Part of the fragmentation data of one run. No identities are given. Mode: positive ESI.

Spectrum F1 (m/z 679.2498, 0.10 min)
365.136 (999), 337.108 (560), 366.144 (260), 338.114 (129), 351.096 (83), 338.085 (76), 458.285 (71), 564.388 (68), 306.031 (66), 602.028 (63), 482.718 (53), 513.994 (53), 543.851 (53), 626.458 (53), 490.482 (50), 487.866 (48), 588.870 (48), 552.735 (45), 393.869 (43), 564.255 (43)

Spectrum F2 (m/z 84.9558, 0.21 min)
84.956 (999), 81.472 (24)

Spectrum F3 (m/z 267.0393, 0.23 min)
177.006 (999), 195.017 (709), 267.041 (270), 239.047 (236), 149.007 (156), 130.999 (137), 238.070 (107), 167.019 (104), 223.051 (92), 205.065 (86), 248.116 (60), 251.111 (60), 230.101 (56), 110.067 (54), 213.029 (54), 237.059 (50), 169.016 (49), 185.038 (47), 257.053 (46), 202.062 (43), 156.076 (42), 200.046 (39), 165.055 (38), 155.028 (36), 144.960 (35), 173.041 (35), 184.004 (35), 220.063 (35)

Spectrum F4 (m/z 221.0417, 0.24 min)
221.041 (999), 157.042 (881), 161.031 (544), 177.058 (289), 190.053 (284), 149.006 (273), 146.051 (177), 167.023 (166), 130.997 (158), 159.046 (126), 181.955 (123), 208.074 (123), 156.036 (121), 128.023 (118), 185.025 (118), 129.029 (107), 130.045 (104), 102.049 (102), 153.040 (91), 165.028 (91), 177.002 (91), 104.099 (86), 144.034 (86), 149.050 (83), 120.023 (80), 151.044 (80), 151.003 (78), 182.996 (78)

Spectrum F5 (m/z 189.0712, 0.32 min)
189.072 (999), 144.099 (172), 130.044 (116), 126.091 (97), 179.050 (51), 127.029 (47), 113.014 (43), 116.948 (42), 157.051 (42), 135.078 (39), 88.043 (32), 99.038 (32), 160.088 (28), 134.971 (27), 172.058 (26), 177.066 (26), 98.983 (25), 183.031 (25), 128.069 (23), 84.040 (21), 130.081 (20)

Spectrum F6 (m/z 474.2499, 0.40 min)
132.100 (999), 163.074 (306), 86.093 (116), 164.077 (65), 133.103 (52), 233.073 (51), 324.130 (40), 246.974 (33), 330.129 (33)

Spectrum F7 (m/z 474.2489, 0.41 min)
132.099 (999), 163.075 (311), 86.093 (110), 365.131 (80), 338.115 (64), 133.101 (60), 268.087 (41), 225.036 (37), 348.132 (37), 131.822 (36), 349.032 (36), 205.067 (35), 326.033 (35), 167.075 (34), 301.097 (31), 343.143 (31), 229.067 (30), 233.072 (30)

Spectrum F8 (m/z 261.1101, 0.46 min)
261.110 (999), 148.059 (150), 86.095 (125), 84.080 (102), 140.099 (102), 198.076 (88), 182.124 (83), 187.068 (83), 109.024 (72), 118.096 (72), 164.004 (72), 246.148 (69), 132.094 (67), 160.036 (64), 134.037 (61), 169.076 (61), 122.977 (59), 135.013 (59), 218.143 (59), 259.242 (59), 175.042 (56), 219.024 (56), 228.115 (56), 166.091 (53), 215.105 (53), 181.053 (51), 217.052 (51), 233.035 (51)

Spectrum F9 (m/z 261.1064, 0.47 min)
86.093 (999), 148.059 (578), 207.034 (470), 86.076 (460), 224.975 (411), 116.065 (362), 200.126 (362), 216.140 (353), 132.098 (323), 165.058 (323), 186.054 (313), 196.057 (313), 207.140 (313), 130.043 (303), 84.078 (294), 161.999 (284), 246.105 (284), 129.050 (264), 146.080 (264), 182.116 (264), 220.112 (264), 219.037 (255), 228.126 (235), 106.043 (225), 109.027 (225), 171.052 (225), 185.947 (225), 227.164 (225)

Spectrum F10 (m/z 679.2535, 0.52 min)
365.139 (999), 337.106 (523), 366.138 (243), 338.110 (124), 337.039 (85), 452.787 (85), 535.097 (82), 367.153 (77), 275.988 (74), 534.093 (69), 545.016 (69), 428.166 (63), 676.369 (63), 228.045 (61), 571.113 (61), 676.274 (61), 338.935 (58), 551.588 (58), 558.887 (58), 367.069 (55), 500.170 (55), 317.188 (53), 661.270 (53), 164.080 (50), 398.026 (50), 477.813 (50), 226.069 (48), 361.198 (48)

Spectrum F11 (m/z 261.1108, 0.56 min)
261.112 (999), 191.019 (119), 169.052 (91), 193.004 (88), 209.150 (72), 227.159 (72), 187.986 (70), 246.151 (70), 259.140 (70), 227.185 (65), 227.137 (62), 120.076 (60), 126.088 (60), 158.987 (60), 200.088 (60), 250.014 (60), 138.055 (57), 223.029 (57), 164.983 (54), 211.144 (52), 129.964 (49), 152.070 (49), 179.023 (49), 214.103 (49), 144.935 (47), 145.042 (44), 230.031 (44), 218.108 (41)

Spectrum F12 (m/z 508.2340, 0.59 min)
166.085 (999), 120.080 (255), 337.102 (255), 163.073 (245), 167.092 (122), 205.071 (78), 378.920 (78), 262.043 (75), 407.992 (75), 416.995 (75), 207.046 (68), 323.106 (66), 490.098 (63), 164.075 (61), 276.910 (61), 283.957 (61), 505.144 (61), 195.032 (58), 392.045 (58), 168.095 (56), 209.006 (56), 319.074 (56), 216.121 (53), 299.043 (53), 314.111 (53), 349.159 (53), 488.172 (53), 247.135 (51)

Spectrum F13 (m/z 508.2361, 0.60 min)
166.085 (999), 337.104 (480), 120.079 (389), 163.074 (124), 338.099 (81), 121.081 (66), 378.092 (66), 167.076 (64), 397.024 (64), 224.105 (62), 335.121 (58), 346.086 (51), 327.230 (49), 392.070 (49), 303.056 (47), 317.986 (45), 333.106 (45), 446.996 (45), 506.138 (45), 239.102 (43), 246.983 (43), 337.144 (43), 501.919 (43), 312.048 (41), 198.090 (38), 417.067 (38), 342.005 (36), 415.064 (36)

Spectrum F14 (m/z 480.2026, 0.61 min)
166.084 (999), 120.077 (254), 167.088 (164), 337.101 (68), 233.088 (37), 145.047 (35), 164.103 (32), 308.079 (30)

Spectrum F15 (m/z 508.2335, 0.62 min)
166.086 (999), 337.102 (561), 120.078 (383), 338.107 (369), 167.088 (245), 149.058 (153), 365.126 (109), 384.021 (89), 413.068 (72), 357.015 (67), 506.031 (67), 315.092 (64), 147.074 (59), 183.096 (57), 189.074 (57), 121.084 (52), 145.045 (52), 187.056 (52), 340.750 (52), 488.087 (52), 283.123 (49), 467.013 (49), 478.986 (49), 339.197 (47), 406.078 (47), 487.221 (47), 221.015 (42), 262.101 (42)

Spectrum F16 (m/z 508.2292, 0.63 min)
166.085 (999), 337.105 (582), 120.078 (341), 163.072 (300), 435.085 (165), 325.103 (126), 263.062 (115), 79.048 (88), 102.051 (85), 329.082 (85), 167.080 (82), 194.048 (82), 333.019 (82), 324.042 (76), 339.140 (76), 374.172 (76), 326.096 (73), 373.968 (73), 253.074 (71), 318.974 (71), 467.010 (71), 261.110 (68), 259.066 (65), 347.039 (65), 338.107 (62), 355.922 (62), 120.057 (59), 337.054 (59)

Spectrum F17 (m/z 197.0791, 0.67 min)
197.076 (999), 188.051 (102), 153.099 (94), 137.061 (85), 164.063 (85), 179.073 (79), 144.961 (77), 134.085 (74), 179.026 (71), 169.057 (68), 167.062 (60), 98.978 (48), 149.015 (45)

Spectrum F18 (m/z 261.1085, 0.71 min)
261.109 (999), 243.129 (159), 169.001 (96), 130.044 (90), 192.949 (85), 155.002 (71), 242.159 (71), 153.070 (68), 176.118 (63), 196.136 (63), 148.019 (60), 123.087 (55), 139.047 (55), 214.970 (52), 240.163 (52), 209.161 (49), 242.180 (49), 118.080 (47), 197.130 (47)

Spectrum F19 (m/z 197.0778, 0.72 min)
197.078 (999), 153.090 (107), 176.054 (104), 103.037 (97), 137.057 (90), 154.083 (80), 179.076 (76), 105.028 (73), 155.030 (62), 165.055 (59)

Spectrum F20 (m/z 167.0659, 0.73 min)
120.078 (999), 167.068 (395), 149.060 (150), 121.024 (58), 161.047 (58), 125.986 (54), 162.005 (52), 84.956 (50), 149.044 (50), 143.999 (46), 142.968 (44), 149.086 (44), 132.049 (39), 121.085 (33), 151.039 (33)

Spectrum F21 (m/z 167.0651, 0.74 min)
167.065 (999), 120.079 (658), 121.086 (289), 105.031 (144), 84.954 (90), 131.042 (84), 161.026 (74), 163.028 (54), 120.042 (50), 149.053 (50), 125.985 (48), 127.074 (48), 146.026 (45), 143.035 (43), 150.064 (43), 81.032 (39), 146.996 (39), 162.008 (39), 141.050 (38), 79.052 (32), 148.956 (30), 143.998 (29)

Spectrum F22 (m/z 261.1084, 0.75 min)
261.108 (999), 130.997 (104), 243.140 (93), 242.150 (89), 157.138 (67), 129.090 (58), 98.098 (56), 244.122 (56), 139.056 (54), 225.075 (54), 244.042 (54), 158.115 (51), 225.128 (51), 197.126 (49), 216.123 (49), 116.061 (45), 221.072 (44), 219.028 (40), 129.062 (38), 179.091 (38), 199.051 (38), 199.134 (38), 134.036 (36), 150.106 (36), 186.986 (36), 244.948 (36), 207.121 (35), 162.039 (33)

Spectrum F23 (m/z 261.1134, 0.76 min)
261.111 (999), 170.043 (190), 197.131 (171), 243.132 (169), 242.154 (123), 187.063 (88), 243.082 (80), 112.074 (78), 86.093 (75), 213.969 (70), 214.165 (70), 132.079 (67), 187.112 (67), 132.099 (64), 168.975 (64), 88.035 (62), 123.034 (59), 162.043 (59), 164.913 (59), 217.082 (59), 223.049 (59), 165.053 (56), 216.116 (56), 202.047 (54), 139.081 (48), 141.089 (48), 213.121 (46)

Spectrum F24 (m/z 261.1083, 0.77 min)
261.111 (999), 223.053 (134), 242.155 (83), 143.047 (81), 230.113 (76), 142.053 (67), 189.065 (65), 243.130 (63), 259.109 (58), 189.087 (56), 197.127 (56), 204.995 (56), 116.103 (54), 218.998 (52), 219.058 (52), 207.052 (49), 214.143 (45), 215.050 (45), 233.069 (45), 224.042 (43), 243.084 (43), 185.923 (40)

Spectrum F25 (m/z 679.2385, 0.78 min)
365.136 (999), 337.105 (879), 366.140 (532), 338.113 (155), 163.079 (138), 412.412 (102), 420.023 (90), 398.109 (87), 571.014 (81), 300.831 (78), 422.941 (78), 556.581 (78), 367.143 (75), 455.003 (72), 527.013 (72), 249.075 (69), 382.997 (69), 415.202 (69), 338.083 (66), 470.053 (66), 550.498 (66), 388.873 (63), 365.091 (60), 584.010 (60), 585.463 (60), 288.942 (57), 393.034 (57), 527.301 (57)

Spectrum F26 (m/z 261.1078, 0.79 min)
261.111 (999), 243.127 (205), 130.082 (121), 84.077 (112), 179.038 (90), 214.986 (90), 197.127 (70), 198.133 (70), 242.144 (67), 135.074 (65), 152.105 (65), 213.072 (65), 259.122 (65), 127.007 (62), 170.122 (56), 223.091 (56), 196.124 (53), 230.041 (53), 205.019 (48), 214.142 (45)

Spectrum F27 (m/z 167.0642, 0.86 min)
167.067 (999), 84.957 (223), 143.995 (210), 125.984 (172), 163.028 (106), 139.040 (66), 106.050 (63), 152.043 (63), 141.051 (61), 124.042 (58), 151.102 (58), 149.053 (56), 151.074 (56), 120.081 (53), 161.999 (53), 137.006 (43)

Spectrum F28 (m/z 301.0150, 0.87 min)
221.058 (999), 222.062 (321), 186.089 (207), 301.018 (177), 169.044 (165), 221.027 (149), 223.049 (133), 219.043 (124), 223.068 (101), 281.131 (99), 185.086 (96), 282.125 (96), 107.068 (76), 149.012 (73), 224.986 (71), 170.064 (69), 231.061 (69), 284.108 (69), 237.112 (67), 204.041 (64), 139.952 (62), 224.051 (62), 242.071 (62), 157.079 (60), 186.993 (60), 171.097 (53), 267.038 (53), 206.200 (51)

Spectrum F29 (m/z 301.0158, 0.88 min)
221.059 (999), 222.060 (213), 186.091 (169), 223.057 (161), 185.084 (92), 187.099 (81), 157.082 (53), 185.012 (52), 202.103 (45), 237.022 (45), 170.078 (43), 113.075 (42), 211.051 (42), 220.968 (41), 263.919 (39), 204.033 (38), 229.955 (38), 299.117 (36), 111.114 (34), 184.056 (34), 220.051 (32), 260.081 (32), 188.066 (31), 233.007 (31), 256.066 (31), 261.965 (31), 299.073 (31)

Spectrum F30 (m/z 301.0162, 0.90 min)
221.058 (999), 223.055 (283), 222.059 (126), 301.015 (101), 185.078 (93), 186.088 (60), 283.138 (55), 181.051 (54), 299.131 (49), 157.076 (47), 187.091 (40), 125.019 (36), 170.087 (35), 145.047 (33), 171.097 (33), 163.077 (31), 221.016 (31), 181.028 (30), 200.987 (30)

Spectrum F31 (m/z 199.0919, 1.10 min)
199.091 (999), 181.076 (137), 192.990 (114), 123.047 (103), 153.049 (103), 114.038 (98), 175.067 (98), 184.034 (98), 156.066 (92), 163.041 (92), 97.098 (73), 166.983 (67), 141.053 (64), 177.960 (64), 105.060 (59), 140.079 (50)

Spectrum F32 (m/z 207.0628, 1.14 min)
207.065 (999), 158.957 (113), 177.954 (104), 178.998 (87), 133.051 (82), 153.032 (82), 109.026 (79), 184.972 (79), 109.060 (76), 99.073 (73), 181.032 (68), 120.088 (59), 161.055 (59), 173.038 (59), 123.063 (51), 148.108 (45), 165.087 (45), 190.049 (45)

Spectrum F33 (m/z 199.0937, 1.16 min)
199.095 (999), 138.031 (113), 139.080 (95), 153.096 (93), 122.057 (70), 158.003 (70), 174.968 (70), 94.014 (65), 181.082 (63), 109.060 (58), 142.958 (58), 149.021 (58), 176.979 (58), 192.980 (58), 123.043 (53), 165.093 (50), 163.071 (48), 160.991 (40)

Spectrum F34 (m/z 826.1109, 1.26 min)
622.030 (999), 205.094 (350), 623.032 (170), 188.064 (168), 477.989 (76), 624.041 (63), 207.067 (62), 205.139 (59), 206.099 (57), 686.492 (54), 337.108 (48), 189.068 (43), 281.086 (43), 635.049 (40), 503.013 (39), 147.111 (37), 539.975 (37), 200.090 (35), 428.880 (35), 455.971 (35), 144.075 (34), 188.032 (34), 331.954 (34), 344.107 (34), 669.854 (34), 527.165 (31), 661.450 (31)

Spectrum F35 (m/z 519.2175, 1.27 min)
205.095 (999), 188.070 (329), 337.105 (321), 146.056 (98), 206.105 (90), 336.006 (63), 371.044 (61), 268.125 (59), 272.999 (57), 463.390 (55), 347.049 (52), 189.069 (50), 397.957 (50), 436.993 (50), 395.472 (46), 217.024 (42), 338.060 (42), 455.402 (42), 170.057 (40), 213.047 (40), 233.076 (40), 302.035 (40), 338.110 (40), 365.134 (40), 414.011 (40), 144.079 (38), 375.066 (38), 307.145 (36)

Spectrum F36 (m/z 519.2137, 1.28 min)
205.095 (999), 188.070 (659), 337.113 (309), 189.074 (147), 206.099 (144), 146.060 (119), 132.079 (65), 291.156 (60), 427.037 (52), 439.123 (52), 239.081 (47), 325.968 (47), 261.110 (44), 439.414 (44), 115.055 (42), 118.060 (39), 159.087 (38), 384.097 (38), 447.820 (38), 207.108 (36), 321.102 (36), 322.050 (36), 338.117 (36), 425.121 (36), 444.131 (36), 227.182 (34), 382.129 (33), 323.901 (31)

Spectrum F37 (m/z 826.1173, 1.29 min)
622.029 (999), 205.098 (225), 188.072 (199), 623.030 (125), 624.025 (59), 206.097 (46), 222.079 (44), 513.969 (33)

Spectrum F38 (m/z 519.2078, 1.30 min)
205.095 (999), 188.071 (490), 337.106 (281), 206.101 (148), 146.054 (78), 391.102 (78), 435.073 (70), 516.108 (68), 413.060 (52), 233.079 (50), 312.095 (46), 207.101 (44), 213.036 (44), 205.065 (42), 265.244 (42), 144.088 (40), 442.786 (40), 283.040 (38), 439.856 (38), 410.995 (36), 338.110 (34), 516.313 (34), 145.183 (32), 243.989 (32), 493.228 (32)

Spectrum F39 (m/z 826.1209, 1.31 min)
622.028 (999), 623.029 (213), 205.100 (210), 188.069 (104), 206.109 (56), 624.049 (33), 189.069 (31), 567.483 (31)

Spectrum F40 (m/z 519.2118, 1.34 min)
205.097 (999), 188.069 (695), 337.105 (261), 206.100 (62), 146.060 (55), 436.032 (45), 365.139 (40), 371.067 (38), 417.941 (38), 159.092 (36), 295.955 (36), 317.181 (36), 142.061 (33), 364.962 (31), 460.916 (31)

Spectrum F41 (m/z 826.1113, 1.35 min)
622.028 (999), 205.097 (203), 188.069 (185), 623.033 (140), 624.039 (52), 540.001 (38), 189.072 (38), 206.099 (38)

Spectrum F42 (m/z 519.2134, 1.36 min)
205.096 (999), 188.070 (492), 337.102 (207), 206.099 (80), 338.116 (47), 189.071 (41), 233.078 (36), 365.142 (36), 146.048 (35), 169.021 (34), 190.964 (33), 278.976 (31)

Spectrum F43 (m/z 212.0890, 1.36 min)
149.058 (999), 105.031 (392), 195.066 (172), 150.057 (143), 125.054 (141), 151.037 (106), 167.073 (106), 153.031 (94), 165.057 (60), 174.076 (56), 193.938 (48), 195.104 (48), 168.046 (44), 153.056 (43), 193.084 (41), 98.052 (38), 107.044 (37), 135.041 (33), 144.022 (30), 151.067 (30)

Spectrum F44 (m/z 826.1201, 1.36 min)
622.029 (999), 205.098 (306), 188.069 (241), 623.024 (214), 206.095 (41), 558.011 (37), 621.937 (37), 337.100 (34), 477.995 (32), 540.002 (32)

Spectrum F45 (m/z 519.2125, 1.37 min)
205.095 (999), 188.069 (830), 337.105 (301), 189.076 (227), 118.062 (89), 206.104 (82), 146.057 (80), 225.106 (76), 131.072 (74), 132.078 (65), 245.068 (62), 377.056 (62), 233.082 (60), 359.002 (60), 227.080 (54), 245.108 (54), 429.022 (54), 303.991 (49), 317.175 (49), 371.079 (49), 338.095 (47), 384.813 (47), 308.172 (45), 401.068 (45), 428.984 (45), 159.082 (42), 176.106 (42), 308.958 (42)

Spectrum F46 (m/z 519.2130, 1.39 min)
205.096 (999), 188.071 (852), 206.099 (228), 337.102 (216), 189.071 (120), 159.089 (91), 365.134 (87), 132.072 (85), 289.066 (79), 338.358 (64), 384.973 (60), 145.033 (58), 427.053 (56), 125.093 (52), 429.495 (52), 476.075 (52), 336.893 (50), 385.201 (50), 144.083 (48), 232.055 (48), 277.027 (48), 446.023 (48), 251.027 (46), 362.128 (42), 338.118 (39), 407.043 (39), 497.854 (39), 340.107 (37)

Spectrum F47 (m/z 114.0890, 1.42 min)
114.087 (999), 90.944 (136), 100.937 (50), 108.955 (30)

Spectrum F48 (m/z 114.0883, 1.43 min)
114.088 (999), 90.944 (156)

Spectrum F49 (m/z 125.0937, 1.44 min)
125.093 (999), 102.967 (130), 107.088 (102), 83.081 (55), 83.047 (50)

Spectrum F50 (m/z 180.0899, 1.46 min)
171.084 (999), 180.089 (798), 162.081 (213), 143.105 (147), 124.038 (73), 139.037 (66), 139.017 (59), 157.967 (59), 91.035 (56), 161.063 (54), 165.032 (51), 105.027 (42), 163.115 (42)

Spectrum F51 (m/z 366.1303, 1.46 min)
183.101 (999), 205.093 (392), 276.292 (392), 319.145 (372), 244.029 (294), 188.071 (274), 183.971 (264), 208.089 (264), 337.189 (264), 281.216 (245), 146.052 (235), 189.072 (235), 207.064 (225), 262.879 (215), 321.031 (206), 191.119 (196), 129.069 (186), 261.104 (186), 284.037 (186), 231.033 (167), 243.099 (167), 207.092 (157), 274.004 (157)

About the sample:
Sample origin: Homo sapiens
Instrument: maXis
Clinical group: healthy
Material: skin
Study: DrugMetabolism
Accession: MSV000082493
